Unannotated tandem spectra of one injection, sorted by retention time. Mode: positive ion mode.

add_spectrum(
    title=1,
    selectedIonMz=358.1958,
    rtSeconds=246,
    peaks={112.0335: 165, 116.0653: 1000, 117.0672: 173, 144.0965: 222, 164.1025: 168, 178.0912: 154, 181.1289: 204, 182.0768: 167, 186.0879: 176, 186.1083: 172, 188.0658: 198, 194.1137: 417, 195.1086: 189, 197.1246: 346, 202.0662: 191, 211.0820: 159, 211.1394: 598, 212.1239: 790, 213.1185: 162, 223.1143: 197, 225.1192: 555, 229.1499: 291, 239.1348: 176, 249.1558: 427, 250.1576: 181, 253.1143: 269, 258.1221: 161, 263.1354: 180, 294.1783: 242, 295.1635: 678, 296.1644: 413, 297.1691: 172, 309.1782: 329, 319.1637: 271, 354.2099: 168, 355.2148: 204}
)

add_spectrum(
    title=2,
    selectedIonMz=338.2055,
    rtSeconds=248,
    peaks={120.0751: 113, 128.0644: 508, 137.0646: 113, 155.9805: 110, 161.0671: 120, 167.1492: 1000, 175.0006: 301, 176.0660: 111, 176.1007: 122, 178.0648: 113, 178.0830: 149, 180.1075: 109, 181.0918: 367, 181.1277: 155, 183.1463: 162, 184.9945: 354, 185.0893: 223, 186.0874: 115, 193.1294: 135, 195.1450: 542, 197.0866: 117, 197.1611: 215, 198.0194: 168, 198.1049: 130, 207.1070: 119, 220.0662: 107, 223.1380: 110, 225.1556: 532, 235.0829: 106, 237.1005: 117, 257.1571: 119, 265.1890: 370, 271.1064: 110, 291.1318: 137, 295.1998: 207, 325.2117: 140}
)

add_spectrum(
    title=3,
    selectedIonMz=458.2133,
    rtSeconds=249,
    peaks={128.0646: 124, 136.0692: 61, 158.0758: 177, 170.0765: 93, 171.0800: 45, 173.0871: 56, 178.0816: 46, 195.1080: 81, 197.1223: 94, 212.0901: 42, 213.1193: 75, 239.1356: 71, 243.1289: 89, 252.1335: 48, 257.1250: 104, 266.1112: 52, 267.1310: 105, 268.1389: 43, 279.1364: 52, 281.1462: 47, 285.1418: 1000, 286.1460: 193, 291.1327: 41, 315.1526: 42, 342.1667: 40, 438.1974: 48, 455.2168: 43}
)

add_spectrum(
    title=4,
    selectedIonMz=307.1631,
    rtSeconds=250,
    peaks={114.0853: 47, 120.0745: 60, 131.0761: 41, 132.0748: 47, 136.0698: 178, 144.0749: 64, 154.0600: 41, 162.0857: 72, 181.0709: 1000, 182.0762: 85, 195.1084: 185, 196.1117: 57, 216.0985: 44, 219.0867: 80, 220.0920: 95, 247.0847: 75, 251.1712: 43, 262.0943: 77, 264.1091: 113}
)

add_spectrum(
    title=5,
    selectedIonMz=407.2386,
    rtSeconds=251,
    peaks={128.1012: 1000, 129.1045: 103, 132.0962: 69, 164.1013: 169, 174.1072: 283, 194.1130: 79, 197.1245: 59, 210.1077: 154, 212.1239: 212, 213.1197: 86, 225.1551: 52, 230.1348: 813, 231.1362: 111, 239.1714: 125, 241.1871: 136, 242.1880: 48, 245.1825: 248, 246.1295: 73, 246.1860: 40, 248.1451: 93, 258.1311: 303, 259.1342: 63, 276.1419: 136, 277.1890: 72, 287.1935: 371, 288.1976: 73, 294.1525: 75, 323.1942: 504, 324.1985: 106, 353.2064: 44, 391.2710: 95}
)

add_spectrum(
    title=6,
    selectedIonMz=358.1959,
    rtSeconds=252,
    peaks={116.0653: 347, 144.0603: 256, 150.0855: 171, 155.0769: 170, 156.0751: 558, 166.0478: 196, 166.0915: 1000, 177.0957: 189, 181.1272: 358, 182.0756: 179, 188.0657: 188, 193.0938: 175, 194.1129: 226, 197.1245: 250, 201.0981: 276, 201.1184: 227, 207.0859: 168, 209.1228: 355, 212.1249: 570, 221.1239: 194, 225.1206: 621, 225.1562: 224, 226.1491: 425, 227.1344: 185, 229.0926: 277, 229.1494: 447, 239.1363: 749, 241.0959: 174, 243.1306: 255, 249.1214: 214, 251.1345: 169, 253.1517: 190, 254.1462: 174, 267.0767: 165, 285.1208: 164, 313.1614: 171}
)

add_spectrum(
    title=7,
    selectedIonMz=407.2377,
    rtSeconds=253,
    peaks={128.1013: 1000, 132.0960: 99, 142.0814: 81, 164.1015: 249, 174.1071: 395, 194.1120: 98, 197.1238: 98, 204.1191: 127, 205.0129: 75, 210.1082: 188, 212.1234: 301, 213.0927: 81, 214.1390: 74, 215.1086: 89, 217.0917: 71, 227.1337: 79, 229.1124: 70, 230.1352: 846, 231.1378: 141, 239.1737: 74, 241.1883: 128, 244.1133: 102, 245.1828: 244, 246.1293: 325, 247.1077: 71, 248.1426: 141, 251.1360: 87, 252.0946: 70, 258.1292: 199, 277.1884: 132, 287.1935: 277, 288.1959: 80, 323.1938: 541, 324.1986: 134, 353.2062: 92, 405.2487: 84}
)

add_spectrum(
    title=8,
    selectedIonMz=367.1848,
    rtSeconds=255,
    peaks={120.0759: 211, 121.0593: 166, 152.0643: 265, 154.0444: 164, 158.1142: 261, 162.0853: 276, 166.0815: 385, 170.0761: 258, 172.0920: 523, 174.1053: 171, 178.0819: 1000, 179.0855: 262, 179.1132: 187, 185.1047: 246, 187.0800: 198, 192.0978: 226, 193.0936: 245, 193.1272: 164, 194.0733: 182, 194.1119: 202, 205.0967: 163, 208.0927: 645, 212.0994: 363, 213.1192: 319, 219.0727: 167, 221.0860: 225, 222.1095: 186, 223.1089: 209, 225.0983: 187, 235.1031: 213, 239.1348: 209, 259.1401: 248, 304.1613: 201, 323.1562: 186, 324.1213: 180, 365.1815: 164}
)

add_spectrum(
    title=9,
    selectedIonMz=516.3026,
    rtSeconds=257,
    peaks={125.0543: 135, 129.0483: 151, 131.0637: 104, 133.0800: 859, 137.0534: 83, 145.0800: 94, 155.0649: 732, 156.0688: 104, 173.0764: 244, 175.0912: 136, 177.1072: 634, 195.1169: 100, 199.0923: 317, 213.1182: 78, 214.1219: 71, 217.1027: 133, 219.1173: 77, 221.1324: 71, 239.1452: 115, 243.1202: 275, 244.1222: 55, 261.1301: 1000, 262.1335: 142, 270.1050: 118, 283.1721: 67, 287.1457: 229, 305.1571: 448, 306.1599: 64, 331.1729: 95, 349.1837: 86, 367.1964: 70, 375.1993: 73, 411.2231: 104, 455.2489: 71, 499.2759: 312, 500.2763: 59}
)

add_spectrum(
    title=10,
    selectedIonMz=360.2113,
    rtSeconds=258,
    peaks={116.0641: 261, 120.0747: 251, 121.0587: 162, 128.1000: 281, 138.0849: 162, 143.1115: 175, 152.0646: 279, 165.0614: 397, 166.0912: 1000, 167.0882: 174, 167.1134: 187, 169.1287: 168, 170.1140: 209, 175.0821: 239, 183.1435: 177, 196.0916: 233, 197.1232: 654, 202.0960: 162, 204.0973: 310, 205.0928: 169, 212.0856: 198, 212.1256: 198, 215.0755: 197, 215.1346: 780, 217.1295: 177, 225.1189: 879, 229.0937: 183, 241.0953: 185, 255.1113: 293, 255.1299: 199, 258.1081: 270, 258.9189: 174, 263.1358: 688, 264.1382: 172, 357.2013: 274, 358.1779: 173}
)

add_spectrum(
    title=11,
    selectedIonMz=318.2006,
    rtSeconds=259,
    peaks={125.0641: 177, 126.0844: 169, 132.0944: 192, 136.0701: 337, 145.0704: 174, 149.0653: 271, 151.0561: 172, 158.1122: 729, 159.1079: 524, 160.1106: 190, 168.0599: 178, 170.0747: 218, 173.1243: 580, 177.0609: 339, 183.0900: 178, 185.1027: 230, 187.0836: 197, 188.0676: 273, 189.0948: 182, 191.0752: 221, 192.0724: 213, 195.0755: 193, 196.1071: 235, 199.1035: 185, 201.0966: 172, 213.0620: 213, 215.0765: 322, 221.1252: 200, 229.0634: 230, 231.1076: 236, 233.1237: 175, 242.1146: 1000, 256.1044: 213, 299.1374: 175, 309.0586: 174, 316.1605: 182}
)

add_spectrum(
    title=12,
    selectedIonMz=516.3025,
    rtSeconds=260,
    peaks={111.0381: 77, 125.0539: 120, 129.0490: 82, 131.0646: 160, 133.0800: 1000, 137.0534: 94, 151.0905: 138, 155.0647: 903, 156.0680: 106, 173.0756: 425, 175.0913: 320, 177.1074: 585, 178.1103: 47, 195.1178: 460, 196.1220: 77, 199.0918: 313, 200.0945: 55, 213.1096: 60, 217.1029: 153, 219.1188: 164, 239.1451: 203, 243.1188: 408, 257.1348: 141, 261.1295: 205, 287.1462: 628, 288.1500: 55, 305.1569: 352, 323.1670: 57, 331.1729: 91, 349.1854: 116, 367.1938: 83, 411.2214: 101, 455.2494: 179, 456.2521: 65, 499.2757: 519, 500.2786: 134}
)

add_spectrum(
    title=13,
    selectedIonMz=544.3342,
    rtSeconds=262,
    peaks={155.0645: 372, 169.0916: 312, 169.1280: 302, 171.1059: 387, 181.0911: 346, 195.1099: 523, 209.1244: 267, 211.1050: 246, 211.1389: 246, 213.1186: 1000, 221.1269: 246, 225.0415: 278, 228.1201: 414, 243.1307: 350, 246.1418: 257, 252.0994: 293, 259.1343: 259, 263.1016: 250, 271.1357: 287, 283.1282: 291, 287.1367: 334, 295.1279: 393, 304.1644: 308, 309.1237: 259, 310.1770: 346, 323.1575: 263, 326.1716: 272, 349.1847: 250, 389.1415: 334, 463.1818: 257, 495.2502: 251, 499.2776: 416, 505.2451: 261, 541.2321: 257, 541.2610: 516, 542.2380: 410}
)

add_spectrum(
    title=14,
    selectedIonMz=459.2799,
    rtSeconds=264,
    peaks={166.0808: 433, 173.1229: 527, 182.0765: 604, 183.1089: 487, 185.0877: 456, 191.0768: 436, 194.0877: 527, 195.1093: 612, 197.0879: 521, 208.1043: 513, 211.1022: 427, 213.1194: 1000, 215.1334: 464, 223.1396: 513, 229.1147: 461, 229.1511: 744, 231.1102: 464, 241.1518: 430, 254.0622: 433, 259.1042: 481, 267.1290: 587, 268.1273: 658, 285.1443: 530, 302.1126: 430, 308.0577: 709, 311.1640: 450, 317.1552: 513, 327.1891: 430, 347.1785: 433, 350.1348: 601, 353.1472: 427, 398.1683: 453, 415.2379: 530, 435.1815: 459, 442.1593: 456, 456.2190: 479}
)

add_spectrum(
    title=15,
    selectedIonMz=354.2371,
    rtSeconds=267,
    peaks={120.0749: 62, 136.0700: 54, 144.0957: 52, 151.1173: 83, 156.0729: 48, 167.1489: 1000, 168.1514: 111, 181.1289: 42, 183.1799: 63, 195.1445: 403, 196.1479: 63, 197.1232: 96, 209.1243: 49, 223.1392: 150, 225.1194: 224, 243.1321: 62, 257.1823: 98, 310.2096: 126}
)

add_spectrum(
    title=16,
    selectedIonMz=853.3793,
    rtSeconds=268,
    peaks={213.1198: 45, 226.1043: 25, 243.1304: 241, 285.1409: 15, 310.1724: 22, 523.2344: 68, 551.2318: 186, 552.2296: 31, 553.2314: 16, 569.2404: 223, 570.2436: 59, 593.2408: 381, 594.2440: 112, 595.2516: 25, 611.2516: 280, 612.2554: 61, 723.3047: 43, 724.3077: 16, 741.3267: 190, 742.3314: 47, 743.3319: 20, 807.3752: 73, 808.3785: 20, 835.3669: 181, 836.3716: 116, 837.3712: 32, 853.3787: 1000}
)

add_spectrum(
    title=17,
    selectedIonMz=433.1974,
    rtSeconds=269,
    peaks={136.0699: 875, 165.0494: 601, 167.1480: 283, 172.0900: 468, 178.0815: 598, 181.0911: 375, 182.0760: 429, 195.1080: 649, 202.0828: 339, 206.0783: 270, 208.0931: 265, 211.1398: 565, 213.1198: 580, 221.0872: 265, 222.1093: 389, 223.1029: 294, 223.1416: 352, 225.1164: 289, 227.1372: 372, 241.1505: 283, 244.1140: 688, 249.1541: 325, 253.1123: 300, 261.0937: 539, 263.1353: 259, 271.1245: 444, 275.1362: 578, 285.1211: 374, 303.1321: 262, 353.1489: 336, 355.1626: 1000, 356.1646: 292, 369.1813: 273, 401.1721: 297, 430.2495: 367, 431.1868: 283}
)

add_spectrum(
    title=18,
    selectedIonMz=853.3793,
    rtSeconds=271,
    peaks={213.1196: 40, 243.1302: 224, 244.1348: 37, 523.2346: 56, 551.2305: 175, 552.2301: 47, 569.2413: 232, 570.2444: 68, 571.2451: 25, 593.2412: 374, 594.2452: 115, 595.2459: 19, 611.2523: 221, 612.2559: 56, 613.2573: 21, 723.3038: 33, 741.3270: 175, 742.3287: 70, 807.3752: 40, 808.3764: 28, 835.3686: 225, 836.3700: 104, 837.3724: 43, 853.3789: 1000}
)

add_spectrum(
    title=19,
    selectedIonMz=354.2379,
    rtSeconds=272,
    peaks={120.0772: 469, 130.0591: 304, 136.0700: 361, 148.0336: 213, 151.1178: 236, 153.1318: 199, 158.1123: 1000, 162.0850: 228, 166.0833: 308, 167.1488: 516, 181.1287: 259, 191.0755: 259, 191.1131: 209, 195.1451: 219, 197.1237: 860, 209.1245: 486, 211.1396: 414, 212.1223: 219, 213.1555: 351, 215.1337: 224, 217.0119: 236, 222.1068: 258, 223.1400: 250, 224.0735: 231, 225.1214: 342, 227.1333: 197, 230.1360: 475, 239.1354: 256, 245.1239: 273, 249.1571: 284, 277.0927: 221, 279.1312: 263, 308.1922: 302, 310.2131: 354, 311.1366: 232, 336.1927: 220}
)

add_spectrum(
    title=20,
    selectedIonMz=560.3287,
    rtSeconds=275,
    peaks={125.0536: 122, 129.0479: 84, 131.0634: 78, 133.0798: 1000, 151.0916: 116, 155.0650: 697, 173.0756: 351, 175.0908: 242, 177.1068: 638, 178.1091: 90, 195.1172: 421, 199.0919: 349, 213.1192: 137, 217.1024: 159, 219.1189: 146, 221.1313: 73, 229.1499: 134, 239.1457: 385, 243.1190: 291, 244.1216: 115, 261.1292: 169, 283.1720: 74, 287.1452: 419, 288.1487: 94, 305.1570: 198, 323.1700: 75, 331.1727: 302, 349.1844: 274, 366.1780: 71, 372.1904: 71, 375.2001: 92, 393.2106: 73, 499.2748: 70, 543.3016: 284, 544.3057: 100, 558.2557: 113}
)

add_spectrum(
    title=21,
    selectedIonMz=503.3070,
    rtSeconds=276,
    peaks={116.0655: 164, 133.0794: 1000, 173.0874: 159, 177.1069: 792, 180.0321: 222, 194.0761: 156, 195.1075: 177, 197.1230: 172, 199.1026: 161, 201.1177: 157, 209.1249: 170, 211.1043: 168, 213.1198: 516, 214.1041: 149, 214.1241: 183, 221.0881: 166, 221.1259: 159, 225.1181: 215, 226.1005: 172, 227.1353: 229, 237.1191: 190, 241.1129: 262, 241.1516: 261, 245.1237: 194, 259.1412: 162, 261.1182: 194, 272.1115: 153, 299.1247: 180, 310.1749: 153, 311.1575: 170, 323.1587: 155, 325.1405: 216, 355.1833: 282, 466.2243: 179, 500.2074: 156, 501.2705: 264}
)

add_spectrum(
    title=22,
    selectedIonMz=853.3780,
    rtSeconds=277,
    peaks={197.1246: 16, 213.1190: 26, 243.1301: 234, 244.1340: 33, 505.2230: 17, 523.2347: 48, 551.2305: 202, 552.2276: 46, 565.2477: 17, 569.2407: 234, 570.2446: 55, 593.2415: 377, 594.2448: 122, 595.2468: 26, 611.2521: 224, 612.2559: 58, 723.3043: 39, 741.3272: 202, 742.3297: 67, 743.3333: 22, 807.3719: 51, 808.3730: 27, 835.3679: 204, 836.3707: 96, 837.3749: 21, 853.3786: 1000}
)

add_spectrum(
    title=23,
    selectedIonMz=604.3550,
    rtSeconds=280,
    peaks={125.0540: 92, 129.0487: 61, 131.0644: 100, 133.0802: 1000, 134.0838: 82, 137.0540: 71, 151.0912: 105, 155.0648: 756, 156.0681: 75, 173.0757: 372, 175.0915: 256, 177.1069: 768, 178.1101: 80, 195.1176: 237, 199.0920: 363, 217.1028: 148, 219.1187: 103, 221.1343: 136, 239.1454: 234, 243.1191: 311, 257.1348: 54, 261.1302: 320, 283.1732: 118, 287.1462: 402, 288.1499: 49, 305.1570: 409, 306.1605: 68, 331.1732: 208, 349.1837: 171, 375.2007: 93, 393.2114: 67, 455.2493: 53, 499.2755: 61, 543.3018: 81, 587.3283: 257, 588.3328: 51}
)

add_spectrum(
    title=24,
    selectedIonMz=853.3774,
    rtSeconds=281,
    peaks={197.1234: 14, 213.1188: 31, 243.1304: 252, 244.1331: 30, 523.2359: 55, 551.2307: 185, 552.2290: 51, 565.2465: 16, 569.2420: 192, 570.2446: 61, 593.2414: 362, 594.2449: 132, 595.2496: 28, 611.2524: 184, 612.2554: 65, 613.2550: 19, 723.3083: 28, 741.3265: 185, 742.3284: 80, 743.3311: 23, 807.3733: 59, 835.3684: 206, 836.3726: 90, 837.3734: 17, 853.3787: 1000}
)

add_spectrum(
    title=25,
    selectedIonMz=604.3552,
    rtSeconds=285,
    peaks={133.0800: 887, 137.0534: 124, 155.0653: 685, 156.0688: 138, 173.0750: 311, 175.0910: 571, 177.1070: 1000, 188.0665: 123, 195.1168: 347, 199.0921: 429, 201.1182: 195, 211.1400: 138, 213.1185: 893, 217.1043: 216, 219.1199: 213, 221.1337: 136, 239.1441: 251, 243.1250: 152, 257.1336: 133, 261.1293: 260, 263.1347: 185, 267.1355: 123, 286.1155: 124, 287.1469: 458, 291.1657: 166, 296.1933: 300, 305.1563: 200, 310.1758: 172, 326.2066: 172, 331.1727: 224, 349.1834: 217, 358.1608: 138, 587.3339: 250, 588.3351: 130, 601.2896: 153, 602.3019: 170}
)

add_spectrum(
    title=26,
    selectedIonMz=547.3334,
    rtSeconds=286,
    peaks={131.0756: 223, 133.0801: 564, 160.0553: 234, 172.0546: 188, 177.1061: 209, 181.0912: 256, 183.1437: 210, 195.1071: 238, 196.0921: 177, 199.1027: 232, 205.0767: 224, 213.1188: 1000, 217.1277: 223, 225.1172: 194, 225.1559: 187, 229.1142: 234, 235.1041: 172, 241.1138: 188, 242.0982: 367, 245.1247: 189, 245.1823: 822, 263.1386: 240, 270.1029: 304, 279.1323: 173, 306.1328: 190, 310.1770: 307, 319.1644: 196, 335.1589: 236, 375.1042: 175, 406.1940: 233, 483.2336: 189, 534.2321: 188, 544.2397: 205, 544.2682: 253, 545.2076: 264, 545.2685: 291}
)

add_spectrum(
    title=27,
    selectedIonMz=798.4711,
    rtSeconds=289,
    peaks={131.0643: 45, 133.0798: 393, 137.0542: 121, 155.0646: 325, 156.0684: 50, 175.0908: 112, 176.0955: 47, 177.1076: 470, 181.0809: 70, 195.1177: 207, 196.1216: 51, 199.0914: 458, 200.0957: 67, 201.1078: 55, 211.1398: 59, 213.1190: 344, 214.1203: 47, 219.1190: 93, 221.1354: 78, 239.1457: 184, 243.1192: 1000, 244.1224: 168, 261.1289: 63, 269.1356: 61, 283.1716: 147, 287.1465: 776, 288.1500: 112, 313.1634: 58, 327.1986: 132, 331.1732: 315, 332.1752: 83, 375.1988: 81, 378.1653: 74, 419.2250: 48, 544.3063: 47, 781.4433: 67}
)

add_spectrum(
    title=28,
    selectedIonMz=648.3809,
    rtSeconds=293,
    peaks={131.0647: 230, 133.0801: 977, 137.0530: 184, 153.0490: 169, 155.0648: 1000, 156.0707: 106, 173.0842: 108, 175.0913: 217, 177.1072: 844, 189.1164: 112, 199.0927: 459, 213.1196: 556, 217.1035: 369, 219.1179: 204, 223.1416: 137, 229.1498: 170, 239.1444: 230, 243.1206: 279, 253.1147: 109, 257.1362: 109, 261.1314: 288, 273.1779: 474, 283.1704: 258, 285.1428: 553, 287.1459: 337, 305.1557: 136, 310.1748: 159, 311.1601: 130, 326.1705: 124, 327.1593: 116, 331.1720: 249, 375.1981: 125, 419.2260: 206, 631.3544: 142, 645.3264: 119, 646.2731: 124}
)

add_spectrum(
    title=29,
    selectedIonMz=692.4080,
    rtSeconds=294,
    peaks={125.0537: 52, 129.0486: 48, 131.0646: 101, 133.0800: 1000, 134.0836: 68, 137.0536: 69, 151.0911: 51, 155.0648: 596, 156.0682: 56, 173.0757: 312, 175.0912: 204, 177.1070: 998, 178.1103: 101, 195.1181: 165, 199.0918: 304, 217.1026: 202, 219.1186: 104, 221.1343: 199, 239.1453: 233, 243.1191: 265, 244.1223: 55, 261.1303: 281, 265.1617: 70, 283.1724: 147, 287.1463: 323, 288.1500: 57, 305.1569: 258, 327.1990: 68, 331.1733: 191, 349.1842: 157, 375.2004: 125, 393.2108: 77, 419.2276: 52, 437.2375: 53, 675.3815: 184, 676.3860: 78}
)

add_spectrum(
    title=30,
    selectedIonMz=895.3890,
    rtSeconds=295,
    peaks={285.1420: 599, 286.1449: 90, 593.2413: 1000, 594.2446: 302, 595.2482: 55, 611.2521: 701, 612.2554: 218, 613.2578: 51, 783.3373: 211, 784.3396: 79, 877.3786: 397, 878.3813: 168, 879.3849: 49, 895.3895: 742}
)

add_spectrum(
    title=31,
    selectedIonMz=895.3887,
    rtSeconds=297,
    peaks={285.1417: 629, 286.1449: 92, 593.2409: 1000, 594.2441: 295, 595.2472: 70, 611.2517: 726, 612.2548: 218, 613.2573: 51, 783.3370: 224, 784.3396: 82, 877.3785: 399, 878.3815: 182, 879.3839: 52, 895.3889: 755}
)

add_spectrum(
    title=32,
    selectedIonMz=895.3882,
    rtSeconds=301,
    peaks={285.1419: 611, 286.1451: 86, 593.2413: 1000, 594.2448: 290, 595.2474: 64, 611.2520: 694, 612.2553: 213, 613.2576: 44, 783.3373: 209, 784.3405: 88, 877.3791: 371, 878.3823: 177, 879.3845: 50, 895.3895: 749}
)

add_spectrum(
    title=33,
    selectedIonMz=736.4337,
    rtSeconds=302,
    peaks={111.0378: 64, 131.0646: 97, 133.0802: 932, 134.0832: 89, 137.0538: 88, 151.0907: 61, 155.0644: 525, 173.0758: 343, 175.0910: 221, 177.1070: 1000, 178.1114: 98, 195.1177: 127, 199.0919: 312, 213.1183: 175, 217.1030: 180, 219.1183: 92, 221.1341: 250, 239.1455: 214, 243.1193: 266, 261.1299: 253, 265.1634: 65, 283.1725: 171, 285.1418: 115, 287.1460: 283, 303.1402: 55, 305.1578: 230, 327.1994: 91, 331.1729: 225, 349.1842: 172, 371.2271: 66, 375.2019: 124, 393.2103: 66, 419.2271: 119, 463.2560: 54, 719.4075: 156, 720.4133: 77}
)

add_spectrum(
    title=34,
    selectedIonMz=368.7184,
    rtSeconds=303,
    peaks={122.0593: 158, 133.0809: 296, 166.0824: 160, 172.1267: 115, 177.1058: 120, 205.0919: 129, 213.1196: 144, 215.1341: 134, 222.1099: 111, 223.1043: 115, 223.1410: 124, 225.1561: 104, 227.1256: 129, 227.1720: 154, 229.1504: 461, 232.0021: 260, 239.0990: 127, 239.1353: 1000, 240.1373: 122, 241.1491: 101, 247.1145: 112, 253.1525: 132, 255.1658: 129, 274.1032: 157, 279.1291: 101, 307.0356: 172, 307.1656: 145, 308.1598: 115, 309.1400: 105, 322.0260: 137, 324.2263: 166, 327.1945: 104, 355.1651: 102, 365.1893: 126, 366.2030: 207, 367.1655: 501}
)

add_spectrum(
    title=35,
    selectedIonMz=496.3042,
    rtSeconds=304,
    peaks={133.0799: 894, 151.0910: 281, 155.0647: 240, 175.0914: 220, 177.1070: 1000, 195.1179: 863, 199.0917: 575, 201.1072: 127, 206.1102: 207, 219.1182: 294, 221.1343: 302, 228.1236: 334, 239.1453: 861, 241.1321: 131, 243.1192: 913, 250.1375: 333, 263.1457: 149, 272.1513: 352, 283.1726: 669, 287.1462: 930, 288.1501: 140, 294.1642: 255, 316.1784: 210, 327.1992: 588, 331.1732: 550, 338.1918: 134, 371.2261: 515, 375.2005: 306, 415.2532: 211, 419.2276: 175, 435.2506: 171, 455.2484: 124, 457.2643: 192, 479.2776: 867, 479.7793: 430, 480.2818: 131}
)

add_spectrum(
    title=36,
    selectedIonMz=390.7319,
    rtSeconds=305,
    peaks={122.0594: 104, 129.0489: 126, 133.0801: 1000, 144.0725: 418, 149.0187: 139, 153.0776: 88, 155.0646: 410, 155.0935: 87, 166.0855: 285, 173.0760: 209, 175.0909: 306, 177.1069: 924, 178.1107: 97, 184.0550: 151, 188.0994: 111, 195.1177: 225, 197.1050: 214, 199.0924: 255, 202.0662: 276, 217.1027: 175, 219.1181: 253, 221.1340: 262, 239.1434: 233, 241.1874: 90, 243.1203: 238, 261.1296: 238, 283.1723: 154, 285.1420: 82, 287.1455: 125, 305.1577: 276, 311.1617: 121, 327.2000: 186, 349.1820: 118, 371.2263: 83, 388.2213: 118, 389.2020: 92}
)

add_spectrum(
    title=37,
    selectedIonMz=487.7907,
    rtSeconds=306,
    peaks={133.0798: 733, 151.0905: 174, 155.0644: 220, 175.0909: 185, 177.1071: 1000, 195.1180: 638, 199.0927: 161, 217.1015: 120, 221.1341: 328, 227.1346: 288, 239.1458: 497, 240.1500: 105, 243.1193: 632, 257.1107: 118, 269.1578: 213, 272.1517: 156, 283.1726: 422, 287.1469: 343, 312.1891: 110, 327.1985: 494, 331.1757: 238, 371.2272: 394, 375.2003: 386, 415.2548: 227, 419.2287: 112, 438.9997: 126, 447.2265: 128, 448.2554: 136, 459.2813: 153, 484.1854: 180, 485.1924: 176, 485.2341: 214, 485.2968: 229, 486.1943: 129, 486.2325: 173, 486.2702: 132}
)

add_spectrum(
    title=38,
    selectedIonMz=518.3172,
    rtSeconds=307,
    peaks={133.0800: 862, 151.0910: 228, 155.0647: 192, 175.0912: 199, 177.1070: 993, 195.1181: 857, 197.1048: 130, 199.0918: 564, 206.1104: 198, 219.1188: 221, 221.1340: 257, 228.1239: 311, 239.1453: 1000, 241.1325: 122, 243.1189: 835, 250.1377: 336, 261.1297: 129, 263.1461: 120, 272.1512: 296, 283.1725: 767, 287.1462: 871, 294.1646: 224, 316.1780: 196, 327.1994: 604, 331.1736: 583, 338.1921: 139, 360.2052: 140, 371.2262: 542, 375.2003: 373, 415.2531: 294, 419.2273: 203, 457.2640: 118, 479.2780: 187, 501.2909: 861, 501.7931: 443, 502.2947: 130}
)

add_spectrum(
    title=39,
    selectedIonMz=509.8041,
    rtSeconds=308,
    peaks={133.0799: 942, 151.0916: 211, 155.0647: 251, 175.0917: 279, 177.1073: 1000, 195.1178: 657, 197.1041: 109, 199.0918: 523, 206.1097: 128, 219.1185: 167, 221.1343: 302, 228.1225: 144, 232.1266: 99, 239.1454: 756, 243.1193: 807, 250.1385: 115, 263.1435: 95, 265.1619: 109, 269.1365: 96, 272.1521: 118, 283.1727: 592, 287.1465: 711, 288.1501: 115, 307.1736: 130, 323.1687: 117, 327.1991: 528, 328.2034: 108, 331.1728: 441, 349.1827: 110, 367.1947: 113, 371.2276: 523, 375.2006: 459, 415.2538: 322, 419.2271: 206, 463.2522: 115, 501.7926: 98}
)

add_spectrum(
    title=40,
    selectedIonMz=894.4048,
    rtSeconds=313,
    peaks={593.2415: 113, 611.2521: 50, 877.3785: 1000, 878.3817: 465, 879.3834: 125}
)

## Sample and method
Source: Aspergillus nidulans
Acquired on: impact II
Strain: FGSC A4
Method: Bruker impact II
Medium: EG:JM
Data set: Aspergillus nidulans FGSC A4 in different media
